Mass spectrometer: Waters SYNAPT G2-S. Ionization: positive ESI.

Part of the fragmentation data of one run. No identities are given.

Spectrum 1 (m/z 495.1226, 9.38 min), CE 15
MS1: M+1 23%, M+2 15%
408.053 63
392.066 17
320.985 86
304.989 71
268.050 100
224.059 18
222.046 22
209.019 17
207.022 51
186.104 25
184.075 52
180.982 25
164.992 27
164.987 37

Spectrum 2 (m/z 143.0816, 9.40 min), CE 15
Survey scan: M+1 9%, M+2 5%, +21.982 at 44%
143.083 100
100.076 14

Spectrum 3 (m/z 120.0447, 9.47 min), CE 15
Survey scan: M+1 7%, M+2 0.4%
102.091 100

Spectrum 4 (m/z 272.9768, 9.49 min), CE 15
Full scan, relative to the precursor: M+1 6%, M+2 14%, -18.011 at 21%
259.058 59
209.069 60
201.169 54
130.087 55
129.081 64
129.059 50
125.049 54
120.145 59
120.104 51
120.098 65
119.903 54
119.881 68
114.057 100
102.033 57

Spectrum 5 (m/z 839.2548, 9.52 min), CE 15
826.137 30
778.952 40
726.277 37
673.889 39
546.945 28
544.956 46
544.941 100
365.985 43
310.930 46
280.012 36
227.157 28
176.878 37
129.104 27
120.080 29

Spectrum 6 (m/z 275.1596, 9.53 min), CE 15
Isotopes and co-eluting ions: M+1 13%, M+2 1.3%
275.160 18
248.240 7
201.047 100
185.098 8
183.037 10
173.110 9
163.077 8
158.098 7
157.059 8
146.035 15
133.079 7
115.053 7
114.058 15
111.056 7

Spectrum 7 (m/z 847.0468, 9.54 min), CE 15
847.049 26
816.805 26
803.926 28
747.865 24
693.368 34
364.991 29
363.982 90
243.944 100
217.136 45
212.852 27
185.092 28
176.873 96
173.121 26
129.103 56

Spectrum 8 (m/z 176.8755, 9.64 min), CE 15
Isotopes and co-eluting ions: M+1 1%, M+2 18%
176.873 100
132.101 40
107.085 27
102.094 28
101.021 14

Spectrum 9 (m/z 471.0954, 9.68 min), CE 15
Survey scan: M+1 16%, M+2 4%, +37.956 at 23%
471.097 4
178.874 34
176.876 100
175.001 3

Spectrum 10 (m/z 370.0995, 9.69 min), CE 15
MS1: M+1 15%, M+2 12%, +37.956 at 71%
178.874 10
176.875 100

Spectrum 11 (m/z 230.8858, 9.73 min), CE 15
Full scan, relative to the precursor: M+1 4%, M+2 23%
211.036 48
186.902 23
186.892 31
184.879 25
162.874 22
160.879 97
156.090 21
140.892 78
138.065 74
132.888 76
132.883 100
126.065 51
121.920 25
102.937 20

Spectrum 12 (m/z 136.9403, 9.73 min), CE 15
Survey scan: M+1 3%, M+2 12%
119.036 100
100.333 18

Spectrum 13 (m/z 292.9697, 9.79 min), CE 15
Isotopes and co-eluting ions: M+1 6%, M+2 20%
269.033 37
264.237 36
250.996 44
218.946 37
195.982 100
183.102 31
176.056 32
167.968 46
166.969 23
165.969 100
153.894 32
149.098 33
134.993 25
109.080 58

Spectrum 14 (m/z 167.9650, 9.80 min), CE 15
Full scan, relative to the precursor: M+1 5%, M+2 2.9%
134.994 100

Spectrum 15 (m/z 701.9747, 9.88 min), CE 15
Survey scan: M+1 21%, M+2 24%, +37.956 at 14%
701.975 100
545.006 2
507.048 6
452.889 6
452.700 3
334.975 2
334.969 3
316.958 4
250.914 2
212.959 2
212.849 2
180.871 2
178.874 9
176.876 28

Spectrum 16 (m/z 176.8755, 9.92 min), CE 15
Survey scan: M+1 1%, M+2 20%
176.875 100
174.131 13
149.965 15
143.051 9
139.917 9
137.155 12
132.885 12
125.100 12
123.086 11
122.990 9
117.863 13
114.131 10
111.983 9
101.069 9

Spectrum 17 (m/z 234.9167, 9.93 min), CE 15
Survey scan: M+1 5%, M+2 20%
228.845 38
218.932 58
186.879 25
150.947 43
139.982 100
125.966 33
103.027 25

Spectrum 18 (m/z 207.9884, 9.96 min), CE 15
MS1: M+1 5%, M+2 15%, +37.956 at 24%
186.123 62
179.139 44
149.096 100
106.892 62

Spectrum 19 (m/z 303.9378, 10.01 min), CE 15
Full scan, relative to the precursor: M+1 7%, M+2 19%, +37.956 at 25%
231.967 9
215.862 21
213.240 45
212.240 100
212.231 49
209.992 9
209.982 14
198.227 36
191.046 14
167.973 12
166.202 11
165.969 20
136.086 18
118.940 20

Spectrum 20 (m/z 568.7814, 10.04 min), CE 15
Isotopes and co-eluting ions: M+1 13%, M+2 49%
178.874 20
176.876 100

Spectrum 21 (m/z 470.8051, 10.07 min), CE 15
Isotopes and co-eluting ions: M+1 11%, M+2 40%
178.873 25
176.875 100

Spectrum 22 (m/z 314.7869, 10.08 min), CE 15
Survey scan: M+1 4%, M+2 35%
178.874 20
176.876 100

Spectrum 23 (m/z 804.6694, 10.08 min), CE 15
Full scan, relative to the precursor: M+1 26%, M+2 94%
610.714 3
510.739 3
510.659 2
508.724 4
468.726 5
454.698 8
452.699 8
412.766 9
412.754 3
370.753 9
316.781 3
314.788 19
178.873 13
176.876 100

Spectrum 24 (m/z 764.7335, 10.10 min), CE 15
736.204 3
510.726 3
508.726 3
412.762 4
370.808 3
316.786 3
314.791 2
314.780 2
232.904 3
178.874 22
177.878 2
176.875 100

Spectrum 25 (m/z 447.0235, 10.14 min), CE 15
447.025 100
421.949 9
421.935 7
419.942 15
419.929 11
389.969 5
388.975 6
387.967 18
350.012 7
332.008 7
220.013 7
186.983 5
176.874 19
156.082 5

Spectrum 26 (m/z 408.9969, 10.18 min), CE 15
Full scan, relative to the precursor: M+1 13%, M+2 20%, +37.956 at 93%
392.981 5
381.991 4
379.118 6
337.248 6
310.740 6
306.098 4
306.092 5
220.975 5
218.072 4
207.143 5
204.061 4
183.085 4
179.030 7
176.875 100

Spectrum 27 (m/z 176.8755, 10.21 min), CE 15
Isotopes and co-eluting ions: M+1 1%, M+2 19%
176.875 76
165.071 49
145.133 27
141.936 34
137.167 27
136.021 31
134.107 24
132.102 100
130.166 27
119.032 100
113.127 26
111.124 46
107.916 38
102.091 54

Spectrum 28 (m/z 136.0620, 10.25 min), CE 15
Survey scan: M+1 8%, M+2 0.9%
136.059 88
120.041 79
119.039 100
119.035 100
110.035 64

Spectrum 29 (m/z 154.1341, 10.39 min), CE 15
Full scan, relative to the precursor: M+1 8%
154.552 28
154.134 100
153.055 38

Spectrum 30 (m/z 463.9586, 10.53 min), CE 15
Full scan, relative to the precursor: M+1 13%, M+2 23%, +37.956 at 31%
393.082 7
386.006 12
385.009 12
384.002 100
365.989 12
350.071 11
334.920 7
334.912 7
254.960 25
209.130 8
176.879 8
136.063 10
127.034 12
110.072 9

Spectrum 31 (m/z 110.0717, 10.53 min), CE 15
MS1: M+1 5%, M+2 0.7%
110.077 66
110.068 100

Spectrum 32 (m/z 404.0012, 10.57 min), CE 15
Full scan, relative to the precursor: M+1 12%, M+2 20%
404.001 100
324.122 8
289.033 5
281.136 5
245.194 9
230.090 6
183.038 5
182.094 8
180.054 6
177.131 5
163.084 5
114.055 5
112.076 5
110.070 5

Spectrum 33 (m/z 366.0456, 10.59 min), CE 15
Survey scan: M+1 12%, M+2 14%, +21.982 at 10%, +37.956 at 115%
366.047 60
350.861 27
349.016 38
324.326 21
321.024 27
273.002 57
237.008 72
237.001 85
170.007 39
168.008 100
150.979 41
138.980 30
109.028 25
108.065 19

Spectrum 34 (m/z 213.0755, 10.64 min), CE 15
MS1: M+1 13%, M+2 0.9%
194.050 46
169.076 51
158.081 52
151.082 79
135.078 48
129.074 46
123.089 71
122.061 79
116.071 57
114.101 48
113.069 100
111.045 98
108.012 72
101.923 85

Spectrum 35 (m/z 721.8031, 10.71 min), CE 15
721.799 100
595.285 5
578.267 4
427.169 4
341.145 4
254.166 7
238.135 4
237.131 9
212.851 6
195.111 5
174.062 7
157.108 5
146.061 4
104.055 4

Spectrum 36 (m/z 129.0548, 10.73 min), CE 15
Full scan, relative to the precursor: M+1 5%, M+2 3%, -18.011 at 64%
103.049 100

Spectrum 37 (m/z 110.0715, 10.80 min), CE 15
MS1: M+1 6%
110.073 100

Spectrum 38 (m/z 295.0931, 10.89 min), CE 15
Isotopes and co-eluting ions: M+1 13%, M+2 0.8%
295.092 4
236.992 3
184.073 2
176.061 7
176.056 11
148.062 3
124.998 3
120.045 6
108.055 4
106.040 2
105.111 8
104.107 100

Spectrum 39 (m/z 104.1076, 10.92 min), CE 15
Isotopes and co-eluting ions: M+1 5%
104.107 100

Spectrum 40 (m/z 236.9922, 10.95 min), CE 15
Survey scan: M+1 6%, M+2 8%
191.156 5
181.081 5
181.044 5
181.026 22
179.153 8
166.061 12
164.070 5
151.120 10
150.099 5
139.122 7
137.069 5
136.087 5
125.000 100
104.105 4

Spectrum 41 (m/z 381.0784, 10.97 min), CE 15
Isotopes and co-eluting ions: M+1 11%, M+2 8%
381.084 77
261.027 57
252.076 68
212.111 89
192.052 60
185.096 82
184.090 79
169.063 61
163.161 72
140.013 81
134.077 65
134.027 100
127.040 60
110.070 58

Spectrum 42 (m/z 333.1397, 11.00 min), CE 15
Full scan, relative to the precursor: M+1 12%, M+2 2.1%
333.139 60
210.087 21
176.067 15
164.081 26
159.077 46
158.093 27
158.082 97
157.097 31
116.071 58
115.087 100
114.055 35
113.071 35
112.088 16
112.076 20

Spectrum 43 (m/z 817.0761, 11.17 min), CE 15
778.331 61
750.873 69
632.308 79
564.283 62
521.287 61
462.241 94
426.709 75
384.171 84
284.160 82
237.136 71
169.099 81
129.103 73
125.854 69
110.073 100

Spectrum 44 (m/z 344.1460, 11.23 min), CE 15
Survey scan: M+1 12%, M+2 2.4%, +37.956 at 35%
136.062 100
119.036 7

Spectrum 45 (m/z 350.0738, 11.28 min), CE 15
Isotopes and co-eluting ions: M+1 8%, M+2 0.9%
218.079 3
185.097 3
160.076 2
159.005 3
138.067 4
137.065 84
136.062 100
127.033 5
126.025 6
125.017 2
120.039 7
119.036 7

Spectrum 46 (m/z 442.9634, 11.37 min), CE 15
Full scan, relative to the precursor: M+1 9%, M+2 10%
442.962 10
252.138 5
226.100 7
202.083 8
199.106 6
186.100 8
185.100 21
185.077 8
184.074 100
152.055 5
136.062 9
129.104 15
127.035 6
125.001 32

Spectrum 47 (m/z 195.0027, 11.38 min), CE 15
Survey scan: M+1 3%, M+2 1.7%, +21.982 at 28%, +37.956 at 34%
182.085 51
176.991 72
168.066 47
138.090 74
137.083 67
136.172 91
133.076 67
130.064 53
125.110 88
125.083 100
123.057 53
111.056 90
107.059 88
102.945 44

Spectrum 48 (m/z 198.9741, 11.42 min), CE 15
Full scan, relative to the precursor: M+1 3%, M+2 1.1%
152.077 91
139.049 94
130.052 94
115.036 100
107.061 45

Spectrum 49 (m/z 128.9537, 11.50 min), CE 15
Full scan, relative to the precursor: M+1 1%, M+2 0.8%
129.209 100

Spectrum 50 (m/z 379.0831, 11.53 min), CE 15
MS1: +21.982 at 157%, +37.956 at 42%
340.882 13
340.875 6
292.875 4
287.993 8
286.990 80
228.920 11
218.940 75
206.940 35
198.975 89
186.912 56
164.930 74
128.954 100
124.938 28
116.992 8

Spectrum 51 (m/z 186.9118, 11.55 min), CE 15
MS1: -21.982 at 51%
186.912 100
178.019 28
161.894 37
153.932 63
151.101 77
142.903 31
137.132 43
133.957 32
129.152 30
128.157 46
123.836 46
106.852 28
105.025 29
100.913 33

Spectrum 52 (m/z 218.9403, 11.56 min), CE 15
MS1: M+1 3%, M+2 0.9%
217.235 81
204.095 55
179.981 100
178.965 45
146.109 38
139.057 36
124.939 43
104.074 55
102.093 36

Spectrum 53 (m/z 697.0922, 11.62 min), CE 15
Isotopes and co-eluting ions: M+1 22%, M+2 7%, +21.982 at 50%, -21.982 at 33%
697.093 61
658.769 17
454.008 29
391.006 10
390.004 100
368.026 11
368.017 8
352.060 64
278.960 10
256.979 10
164.930 59
156.014 32
142.948 9
128.954 26

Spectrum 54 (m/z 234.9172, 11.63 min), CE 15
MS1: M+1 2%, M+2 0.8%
181.942 3
176.128 2
164.928 12
155.880 2
154.103 6
137.020 2
129.956 6
128.953 100
104.992 3

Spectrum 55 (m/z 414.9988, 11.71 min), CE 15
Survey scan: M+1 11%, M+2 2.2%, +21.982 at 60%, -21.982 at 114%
414.999 12
314.056 4
313.051 35
292.877 3
278.961 3
234.921 3
202.993 10
186.913 8
182.015 5
181.009 100
164.930 51
144.928 6
128.954 61

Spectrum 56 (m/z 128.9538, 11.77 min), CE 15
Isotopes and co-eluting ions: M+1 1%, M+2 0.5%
117.843 100
102.387 22

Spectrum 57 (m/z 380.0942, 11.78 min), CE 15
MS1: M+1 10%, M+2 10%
380.089 4
340.881 18
321.055 4
298.990 10
280.978 8
262.967 9
234.917 9
226.902 4
206.940 4
189.025 4
186.913 28
164.931 35
128.955 100
116.991 5

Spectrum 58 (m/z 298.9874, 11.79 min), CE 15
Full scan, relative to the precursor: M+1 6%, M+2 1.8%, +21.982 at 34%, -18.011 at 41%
262.963 8
219.044 7
209.825 7
206.940 15
203.147 11
197.036 9
196.960 41
192.116 6
186.914 19
164.930 100
148.037 8
124.941 6
116.994 10
104.995 7

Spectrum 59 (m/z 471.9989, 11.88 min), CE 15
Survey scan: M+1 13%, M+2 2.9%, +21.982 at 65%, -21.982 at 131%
350.831 22
328.851 13
288.859 16
250.093 11
238.970 14
232.065 12
226.906 17
222.913 100
204.902 12
186.913 25
164.932 11
142.947 21
136.062 23
124.938 46

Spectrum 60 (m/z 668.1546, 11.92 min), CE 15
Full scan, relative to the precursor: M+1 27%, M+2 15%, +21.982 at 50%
668.155 16
541.110 13
540.117 20
539.113 100
521.098 7
459.150 8
395.059 34
363.090 12
363.083 8
315.093 11
297.084 20
288.065 19
123.079 10
122.072 49

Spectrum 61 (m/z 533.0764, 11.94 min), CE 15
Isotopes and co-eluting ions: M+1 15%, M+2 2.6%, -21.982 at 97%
533.077 19
474.004 91
412.146 9
362.958 17
351.012 12
350.012 100
307.006 22
238.969 63
196.958 35
168.964 17
156.014 22
142.948 16
134.032 21
124.938 22

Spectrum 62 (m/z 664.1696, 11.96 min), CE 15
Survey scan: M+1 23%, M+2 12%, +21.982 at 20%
664.169 19
567.195 11
566.193 46
535.127 10
439.149 9
438.154 18
437.151 100
293.098 36
261.126 9
259.111 8
231.043 14
184.097 9
177.033 13
142.087 9

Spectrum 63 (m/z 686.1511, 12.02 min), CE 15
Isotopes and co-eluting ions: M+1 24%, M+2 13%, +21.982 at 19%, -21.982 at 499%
686.151 100
668.141 13
589.177 14
588.175 57
558.112 12
557.109 62
460.136 14
459.133 68
429.123 13
413.056 31
403.070 15
347.081 14
333.091 13
315.080 48

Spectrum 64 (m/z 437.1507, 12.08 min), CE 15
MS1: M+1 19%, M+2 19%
437.151 34
340.864 100
322.851 15
278.094 10
277.091 34
277.084 16
261.127 9
184.097 16
177.033 24
155.048 8
142.087 19
131.045 10
130.033 12
114.037 8

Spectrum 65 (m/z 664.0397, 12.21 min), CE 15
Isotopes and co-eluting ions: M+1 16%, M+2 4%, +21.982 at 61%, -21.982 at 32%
566.195 20
450.017 66
437.151 39
334.030 30
330.058 22
315.964 9
314.964 100
312.050 15
296.953 14
266.941 9
214.073 8
200.933 23
198.976 11
136.062 25

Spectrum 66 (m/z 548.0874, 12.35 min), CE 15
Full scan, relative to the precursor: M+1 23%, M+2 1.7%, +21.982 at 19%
459.133 8
437.154 9
437.146 12
432.005 12
334.030 21
330.059 19
312.050 11
302.879 22
293.098 12
250.093 12
222.917 10
204.904 15
200.933 11
136.062 100

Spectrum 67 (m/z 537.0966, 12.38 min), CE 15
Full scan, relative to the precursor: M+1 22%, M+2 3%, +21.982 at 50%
508.001 7
437.150 22
428.035 5
410.023 6
293.098 10
261.126 10
231.044 7
184.099 6
177.034 8
142.088 5
137.065 9
136.062 100
130.051 5
119.034 5

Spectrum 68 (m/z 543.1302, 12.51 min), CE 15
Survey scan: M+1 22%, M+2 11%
543.136 80
543.123 100
529.259 13
499.222 10
494.230 11
406.081 10
343.142 9
340.155 11
259.115 10
231.064 10
223.178 10
212.105 14
136.062 16
129.102 19

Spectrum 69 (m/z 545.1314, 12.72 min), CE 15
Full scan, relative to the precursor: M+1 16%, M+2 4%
545.131 100
526.280 1
452.042 1
397.785 2
363.143 2
278.145 2
267.046 6
235.110 1
223.147 2
215.107 1
164.931 2
159.001 1
119.008 2
112.088 1

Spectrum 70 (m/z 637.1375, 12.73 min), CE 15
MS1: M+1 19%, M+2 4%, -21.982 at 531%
637.139 100
508.104 32
508.089 29
507.106 20
507.097 27
379.050 41
378.058 43
377.059 19
364.039 38
363.045 26
279.058 19
278.078 22
233.002 22
136.062 55

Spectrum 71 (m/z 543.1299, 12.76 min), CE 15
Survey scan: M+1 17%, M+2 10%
543.131 100
542.156 1

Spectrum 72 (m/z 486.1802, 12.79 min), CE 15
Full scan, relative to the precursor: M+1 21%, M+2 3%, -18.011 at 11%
442.233 19
407.114 94
292.208 30
231.044 24
204.086 26
192.850 23
184.074 82
167.166 100
166.100 23
162.078 22
144.068 30
136.075 31
115.090 43
104.997 19

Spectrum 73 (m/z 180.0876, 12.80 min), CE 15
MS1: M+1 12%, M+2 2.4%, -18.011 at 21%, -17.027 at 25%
180.085 61
166.058 98
165.055 73
164.090 49
163.061 63
162.080 48
149.072 83
149.045 100
138.063 80
137.047 48
135.175 66
126.065 56
119.061 61
108.078 61

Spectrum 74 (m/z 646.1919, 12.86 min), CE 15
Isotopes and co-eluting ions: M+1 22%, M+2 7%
639.318 11
615.267 9
591.325 7
527.155 100
522.078 8
467.140 8
365.106 11
349.738 11
334.039 9
247.078 7
196.072 9
142.027 50
136.059 12
127.091 7

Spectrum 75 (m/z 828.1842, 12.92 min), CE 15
821.406 65
808.713 39
805.128 80
783.761 39
754.409 39
746.358 45
722.858 52
562.242 44
510.203 40
422.002 62
289.752 48
212.098 40
129.101 46
120.081 100

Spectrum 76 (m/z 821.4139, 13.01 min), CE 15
821.418 100
796.417 75
786.940 40
771.901 54
769.088 43
712.354 50
676.310 39
670.092 38
637.109 55
173.129 38
136.061 63
129.064 51
120.081 55
110.072 38

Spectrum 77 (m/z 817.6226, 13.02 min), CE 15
806.391 62
780.157 71
777.938 63
744.880 96
739.337 62
704.342 58
696.080 71
614.491 100
559.977 64
270.173 56
192.113 59
169.098 72
155.122 59
126.055 79

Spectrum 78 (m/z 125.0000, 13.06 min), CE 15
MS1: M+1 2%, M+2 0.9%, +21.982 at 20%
125.002 100

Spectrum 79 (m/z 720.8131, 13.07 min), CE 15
682.711 47
673.305 49
664.795 60
594.295 55
445.249 50
418.168 57
366.909 91
347.389 92
254.129 54
206.059 76
185.094 100
184.073 67
115.085 47
104.107 99

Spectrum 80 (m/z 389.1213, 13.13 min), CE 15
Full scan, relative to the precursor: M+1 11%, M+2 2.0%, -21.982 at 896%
225.125 7
225.119 3
207.060 4
206.055 94
147.985 2
146.982 100
130.087 4
128.071 3
104.107 35

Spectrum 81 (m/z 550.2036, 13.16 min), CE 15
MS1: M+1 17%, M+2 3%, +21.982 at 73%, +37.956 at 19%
367.138 21
185.077 8
184.073 100
125.000 10
104.108 22

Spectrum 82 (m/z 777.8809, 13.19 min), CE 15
553.166 80
368.963 70
364.827 63
316.117 81
227.066 68
202.929 58
174.219 100
155.142 73
143.116 57
140.070 80
138.069 70
126.961 59
125.124 97
114.104 57

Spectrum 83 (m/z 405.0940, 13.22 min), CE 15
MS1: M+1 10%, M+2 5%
355.066 5
326.226 5
320.038 3
289.237 3
254.716 5
231.049 4
224.034 7
222.033 58
222.027 75
198.093 5
182.818 12
162.956 18
157.168 4
104.107 100

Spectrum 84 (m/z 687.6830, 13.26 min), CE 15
687.690 62
633.620 46
608.836 43
592.185 68
564.930 58
431.096 60
355.069 65
327.100 43
318.120 50
286.934 72
240.132 91
212.101 49
184.074 45
129.102 100

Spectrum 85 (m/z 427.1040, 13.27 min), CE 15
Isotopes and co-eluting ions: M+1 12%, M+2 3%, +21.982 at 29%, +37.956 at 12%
404.008 8
351.020 7
350.020 33
305.997 5
274.141 7
245.042 7
244.040 100
185.965 5
184.967 44
184.074 6
166.956 12
160.858 10
158.950 16
136.063 46

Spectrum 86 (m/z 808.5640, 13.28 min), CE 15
805.417 75
804.350 72
797.571 58
789.717 71
777.180 57
724.002 57
675.346 65
625.648 68
502.216 77
428.038 100
184.076 73
136.064 67
120.079 67
110.073 82

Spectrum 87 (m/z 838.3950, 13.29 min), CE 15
835.989 66
835.030 67
828.223 66
818.426 50
817.507 57
815.380 49
786.743 53
779.943 60
549.218 63
209.095 53
129.102 100
120.081 55
110.073 56
101.073 49

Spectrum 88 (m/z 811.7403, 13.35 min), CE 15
811.739 100
806.738 10
806.397 15
806.085 13
789.690 10
779.388 11
536.282 10
240.096 11
129.101 11
129.068 14
120.082 15
110.072 16
104.142 12
101.070 13

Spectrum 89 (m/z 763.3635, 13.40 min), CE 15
740.220 44
715.414 43
561.797 75
372.141 44
334.816 44
238.226 69
211.005 87
176.956 46
154.876 51
136.073 44
132.176 46
129.102 66
114.022 68
104.073 100

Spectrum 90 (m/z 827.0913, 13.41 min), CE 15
817.376 56
801.390 71
758.362 60
750.518 60
744.257 56
731.789 65
708.563 88
686.025 64
685.839 74
386.209 78
261.121 80
136.077 74
129.101 100
110.071 70

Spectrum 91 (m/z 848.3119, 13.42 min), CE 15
844.787 50
839.077 87
837.251 45
832.900 48
827.584 56
815.826 50
801.499 59
800.972 60
790.419 68
779.936 66
731.298 71
129.102 100
120.082 45
110.073 58
